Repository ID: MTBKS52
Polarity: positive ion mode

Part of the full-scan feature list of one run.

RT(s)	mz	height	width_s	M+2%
1054	703.685	3.2e1	4	-
1054	494.463	2.3e1	5	-
1054	503.413	1.3e1	5	-
1054	468.455	1.2e1	3	-
1055	602.557	5.6e1	5	-
1055	649.636	4.5e1	5	-
1055	706.711	4.5e1	4	-
1055	615.552	4.5e1	4	-
1055	494.472	2.7e1	7	-
1055	541.549	2.6e1	12	-
1055	197.975	2.2e1	7	-
1055	170.095	1.2e1	2	-
1055	623.614	5.5e1	8	-
1055	129.987	5.0e1	14	-
1055	675.642	4.2e1	4	-
1055	641.566	3.7e1	10	-
1055	486.503	1.6e1	6	-
1056	605.575	4.8e1	10	-
1056	100.111	4.7e1	3	-
1056	684.629	4.3e1	13	-
1056	720.713	3.3e1	4	-
1056	549.512	3.0e1	10	-
1056	229.137	3.8e1	12	-
1056	587.532	3.6e1	3	-
1056	560.505	3.6e1	3	-
1056	823.524	2.6e1	5	-
1056	217.104	1.9e1	2	-
1057	102.127	4.5e1	7	-
1057	572.507	2.4e1	4	-
1057	215.120	2.2e1	7	-
1057	722.912	1.7e1	8	-
1057	579.553	5.5e1	5	-
1057	633.594	5.0e1	5	-
1057	413.262	5.0e1	5	-
1057	637.640	4.5e1	11	-
1057	631.589	3.9e1	4	-
1057	571.494	2.2e1	6	-
1057	780.881	1.9e1	4	-
1058	619.577	5.6e1	6	-
1058	701.654	2.1e1	4	-
1058	809.864	5.7e1	3	-
1058	605.898	5.6e1	4	-
1058	613.541	3.2e1	7	-
1058	427.301	2.2e1	10	-
1058	803.788	2.0e1	4	-
1058	697.638	1.8e1	4	-
1059	822.515	5.1e1	12	-
1059	666.811	4.9e1	9	-
1059	551.534	3.2e1	7	-
1059	896.741	2.2e1	3	-
1059	1022.668	4.4e1	4	-
1059	615.544	4.2e1	4	-
1059	701.640	3.2e1	8	-
1059	655.585	2.7e1	6	-
1059	102.091	2.5e1	6	-
1059	1211.737	1.5e1	6	-
1060	1074.739	5.0e1	6	-
1060	603.548	4.1e1	6	-
1060	1382.731	3.8e1	6	-
1060	1222.743	3.8e1	6	-
1060	1149.805	3.6e1	3	-
1060	647.620	3.6e1	5	-
1060	530.834	3.6e1	15	-
1060	1278.692	3.4e1	11	-
1060	627.560	3.4e1	5	-
1060	703.862	2.9e1	9	-
1060	1385.706	2.0e1	5	-
1060	1347.698	1.5e1	4	-
1061	730.690	4.2e1	5	-
1061	1217.795	3.3e1	5	-
1061	599.519	3.2e1	6	-
1061	703.849	3.1e1	8	-
1061	673.622	3.0e1	4	-
1061	1181.749	2.5e1	5	-
1061	1144.757	2.1e1	5	-
1061	1081.797	4.5e1	11	-
1061	1382.746	4.3e1	6	-
1061	1013.831	4.2e1	11	-
1061	675.656	4.2e1	7	-
1061	1142.723	4.1e1	10	-
1061	1346.675	3.4e1	7	-
1061	773.793	3.2e1	4	-
1061	1586.671	2.4e1	6	-
1061	1126.763	2.1e1	5	-
1061	872.806	2.1e1	6	-
1061	530.828	2.1e1	5	-
1062	870.779	5.6e1	6	-
1062	1149.783	4.8e1	5	-
1062	603.559	4.2e1	4	-
1062	1450.705	3.7e1	9	-
1062	1210.705	3.5e1	8	-
1062	1550.664	2.3e1	3	-
1062	796.780	2.0e1	3	-
1062	294.941	1.9e1	5	-
1062	1378.641	1.7e1	4	-
1062	686.640	5.3e1	10	98
1062	538.523	4.7e1	6	-
1062	679.683	3.4e1	3	-
1062	667.589	3.4e1	4	-
1062	575.519	3.0e1	3	-
1062	854.790	2.1e1	8	-
1062	922.790	2.1e1	5	-
1062	462.848	2.0e1	19	-
1062	635.882	1.9e1	8	-
1062	644.901	1.8e1	6	-
1062	496.484	1.7e1	4	-
1063	945.826	5.4e1	8	-
1063	1006.753	5.0e1	12	-
1063	1353.748	2.4e1	8	-
1063	660.622	5.6e1	3	-
1063	623.618	5.1e1	3	-
1063	562.518	4.9e1	5	-
1063	1074.730	4.8e1	2	-
1063	569.571	4.2e1	4	-
1063	746.735	3.3e1	10	-
1063	1414.696	2.8e1	4	-
1063	977.768	2.6e1	6	-
1063	555.558	2.2e1	4	-
1064	617.570	5.3e1	11	-
1064	595.591	5.0e1	10	-
1064	603.548	5.0e1	4	-
1064	1021.651	4.6e1	3	-
1064	1210.726	3.2e1	5	-
1064	1421.766	3.1e1	6	-
1064	635.871	2.7e1	7	-
1064	907.816	2.5e1	5	-
1064	1518.690	2.4e1	8	-
1064	683.618	2.3e1	7	-
1064	597.497	2.1e1	4	-
1064	509.476	2.0e1	7	-
1064	803.798	1.9e1	6	-
1064	822.971	1.8e1	5	-
1064	514.877	1.6e1	5	-
1064	560.506	4.7e1	6	-
1064	565.550	4.6e1	3	-
1064	539.527	3.4e1	9	-
1064	537.511	3.3e1	8	-
1064	242.927	3.1e1	5	-
1064	721.738	1.6e1	5	-
1065	631.584	5.0e1	4	-
1065	540.544	4.7e1	6	-
1065	600.536	3.7e1	5	-
1065	560.515	3.6e1	9	-
1065	572.512	3.3e1	3	-
1065	625.647	2.9e1	7	-
1065	542.562	2.8e1	4	-
1065	1007.765	1.4e1	4	-
1065	589.536	5.3e1	14	-
1065	607.586	5.2e1	8	-
1065	577.544	4.5e1	3	-
1065	551.527	3.9e1	8	-
1065	524.514	3.8e1	9	-
1065	700.663	3.6e1	7	-
1065	532.483	3.5e1	12	-
1065	586.520	3.0e1	6	-
1065	907.833	2.4e1	5	-
1065	712.882	2.0e1	5	-
1066	674.643	5.7e1	4	-
1066	670.624	5.4e1	11	-
1066	574.524	4.8e1	3	-
1066	643.579	4.5e1	5	-
1066	657.582	4.2e1	6	-
1066	570.589	3.8e1	11	-
1066	587.523	3.6e1	10	-
1066	669.619	3.1e1	4	-
1066	1181.747	2.7e1	4	-
1066	518.452	2.2e1	4	-
1066	1045.760	2.0e1	3	-
1067	575.527	4.5e1	3	-
1067	656.612	4.4e1	5	-
1067	273.166	3.7e1	8	-
1067	629.565	3.5e1	3	-
1067	721.576	3.4e1	6	-
1067	732.726	3.2e1	3	-
1067	520.481	2.9e1	3	-
1067	605.892	5.3e1	4	-
1067	693.678	3.9e1	5	-
1068	642.590	4.3e1	4	-
1068	567.562	3.9e1	8	-
1068	714.669	3.3e1	5	-
1068	573.514	3.2e1	8	-
1068	547.490	2.9e1	5	-
1068	215.125	2.6e1	6	-
1068	145.982	2.1e1	3	-
1068	677.659	4.5e1	3	-
1068	720.712	4.3e1	4	-
1069	671.630	3.0e1	4	-
1069	102.506	5.0e1	2	-
1069	404.797	4.2e1	4	-
1070	244.882	5.5e1	2	-
1070	358.809	5.0e1	7	-
1070	360.809	3.2e1	4	-
1070	158.003	2.7e1	2	-
1070	362.792	2.5e1	4	-
1070	251.876	2.5e1	3	-
1070	163.989	2.3e1	5	-
1070	108.963	2.1e1	3	-
1071	112.962	4.1e1	4	-
1071	138.971	3.5e1	4	-
1071	465.783	2.4e1	5	-
